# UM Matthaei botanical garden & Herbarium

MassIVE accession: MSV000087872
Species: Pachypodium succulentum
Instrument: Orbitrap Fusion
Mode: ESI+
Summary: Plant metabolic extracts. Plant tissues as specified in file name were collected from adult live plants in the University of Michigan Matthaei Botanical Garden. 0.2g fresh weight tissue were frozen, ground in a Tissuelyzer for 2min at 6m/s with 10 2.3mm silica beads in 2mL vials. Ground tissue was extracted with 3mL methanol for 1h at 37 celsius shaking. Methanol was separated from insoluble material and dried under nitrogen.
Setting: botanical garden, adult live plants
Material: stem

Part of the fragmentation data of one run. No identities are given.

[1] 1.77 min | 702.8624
strong (>30%): 226.9510
medium (5-30%): 90.9770 158.9638 362.9252
weak (<5%): 294.9388 430.9135

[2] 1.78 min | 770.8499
strong (>30%): 226.9509
medium (5-30%): 90.9769 158.9637 294.9383 362.9255 430.9129

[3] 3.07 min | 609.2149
strong (>30%): 609.2095
medium (5-30%): 250.0808 336.9999 447.1620
weak (<5%): 111.0442 124.0973 270.7625 336.9625 470.0632 546.6848

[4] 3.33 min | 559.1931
strong (>30%): 188.0703 205.0967
weak (<5%): 146.0601 159.0911

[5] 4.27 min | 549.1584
strong (>30%): 549.1586
medium (5-30%): 137.0599 167.0702 177.0543 206.0553 207.0622 211.0966 369.1303 373.4389 387.1414 537.1932

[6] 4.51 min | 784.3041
strong (>30%): 167.0701 181.0493
medium (5-30%): 131.0488 151.0391 163.0754 199.0601 209.0811 227.0915 325.0912 343.1022
weak (<5%): 183.0646 257.0798 337.0015 745.6629

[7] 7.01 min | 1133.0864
strong (>30%): 207.1007 225.1116 226.1141 275.1116 276.1165 747.0538 829.4246
medium (5-30%): 161.0802 181.0857 328.7142 343.1335 347.2242 389.2334 820.4272

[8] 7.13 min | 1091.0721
strong (>30%): 347.2211 348.2242
medium (5-30%): 161.0805 207.1010 225.1117 226.1144 239.0909 257.1007 275.1125 349.2271 477.2843 478.2877 555.2623 747.3395

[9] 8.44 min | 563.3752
strong (>30%): 177.0881 207.0986 223.1298 253.1403
medium (5-30%): 193.1194 283.1507 299.1811 329.1925 369.2236
weak (<5%): 131.1065
